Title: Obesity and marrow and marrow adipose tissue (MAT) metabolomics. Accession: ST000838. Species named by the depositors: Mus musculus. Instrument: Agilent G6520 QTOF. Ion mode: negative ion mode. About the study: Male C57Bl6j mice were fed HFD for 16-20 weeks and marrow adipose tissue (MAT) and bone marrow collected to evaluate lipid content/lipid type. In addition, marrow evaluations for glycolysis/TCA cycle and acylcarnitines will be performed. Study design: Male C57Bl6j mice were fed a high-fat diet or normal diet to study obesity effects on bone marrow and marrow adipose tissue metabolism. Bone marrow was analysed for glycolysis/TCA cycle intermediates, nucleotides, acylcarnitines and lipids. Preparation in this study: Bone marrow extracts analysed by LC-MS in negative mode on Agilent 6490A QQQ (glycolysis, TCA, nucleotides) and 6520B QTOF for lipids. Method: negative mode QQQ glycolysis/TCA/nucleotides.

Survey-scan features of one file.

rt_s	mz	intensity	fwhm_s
337	1012.840	1.6e3	7
337	1144.869	1.6e3	10
337	1073.788	1.5e3	16
338	590.602	2.5e3	7
338	183.964	2.4e3	97
338	480.680	1.8e3	39
338	415.801	1.6e3	59
339	424.714	3.9e3	87
339	706.521	2.1e3	9
339	306.799	1.8e3	87
339	770.466	1.7e3	17
339	832.438	1.5e3	39
340	484.670	4.5e3	87
340	428.707	2.3e3	60
340	878.411	2.0e3	37
340	438.779	1.9e3	61
340	440.767	1.8e3	36
340	496.735	1.8e3	56
340	906.507	1.7e3	5
340	391.287	1.5e3	23
341	772.478	2.1e3	55
341	1131.746	1.7e3	39
341	320.947	1.6e3	11
341	378.903	1.6e3	7
342	252.833	4.0e3	88
342	540.635	4.0e3	55
342	821.427	3.9e3	15
342	649.624	2.6e3	45
342	868.932	1.9e3	65
342	533.718	1.6e3	53
343	181.967	5.1e3	127
343	887.454	2.2e3	6
343	945.331	1.8e3	9
343	614.640	1.7e3	9
343	1072.797	1.6e3	28
343	1048.262	1.6e3	31
344	308.796	2.9e3	105
344	590.593	2.8e3	9
344	249.033	2.3e3	13
344	846.429	1.7e3	16
345	937.365	2.1e3	6
345	838.953	1.7e3	61
345	867.933	1.6e3	31
345	1164.847	1.6e3	12
346	614.571	2.9e3	35
346	848.412	2.5e3	27
346	707.586	2.0e3	21
346	867.938	1.8e3	17
346	887.357	1.7e3	6
346	438.852	1.6e3	41
347	706.515	2.2e3	11
347	1008.296	2.2e3	71
347	342.844	1.9e3	55
347	556.763	1.7e3	39
347	1015.826	1.6e3	57
348	598.595	3.2e3	52
348	733.490	2.7e3	8
348	434.860	2.2e3	7
348	1013.831	2.2e3	51
348	789.472	2.1e3	14
348	1104.239	1.9e3	57
348	1160.724	1.6e3	16
349	1112.234	1.8e3	11
349	346.902	1.7e3	19
350	422.718	2.0e3	72
350	926.891	1.9e3	59
351	380.819	3.1e3	108
351	672.534	2.8e3	39
351	821.494	2.6e3	9
351	694.053	1.6e3	52
351	809.973	1.6e3	36
351	722.037	1.5e3	40
352	906.451	2.1e3	8
352	591.670	2.1e3	76
352	651.623	2.0e3	42
352	1022.278	1.9e3	136
352	1164.195	1.9e3	82
352	376.904	1.8e3	40
352	1147.512	1.6e3	14
353	602.586	3.5e3	41
353	494.815	2.6e3	40
353	1054.263	2.5e3	6
353	887.454	2.2e3	17
353	707.582	1.7e3	9
353	378.899	1.7e3	23
353	723.034	1.5e3	36
354	879.374	3.4e3	43
354	848.407	2.8e3	41
354	647.626	2.4e3	39
354	945.326	2.1e3	32
354	1082.280	2.1e3	43
354	733.552	2.0e3	23
354	293.036	2.0e3	73
354	355.845	1.8e3	63
354	1166.187	1.6e3	15
354	1043.808	1.5e3	48
355	1173.173	3.9e3	139
355	733.476	3.4e3	24
355	879.463	3.1e3	43
355	588.588	2.6e3	22
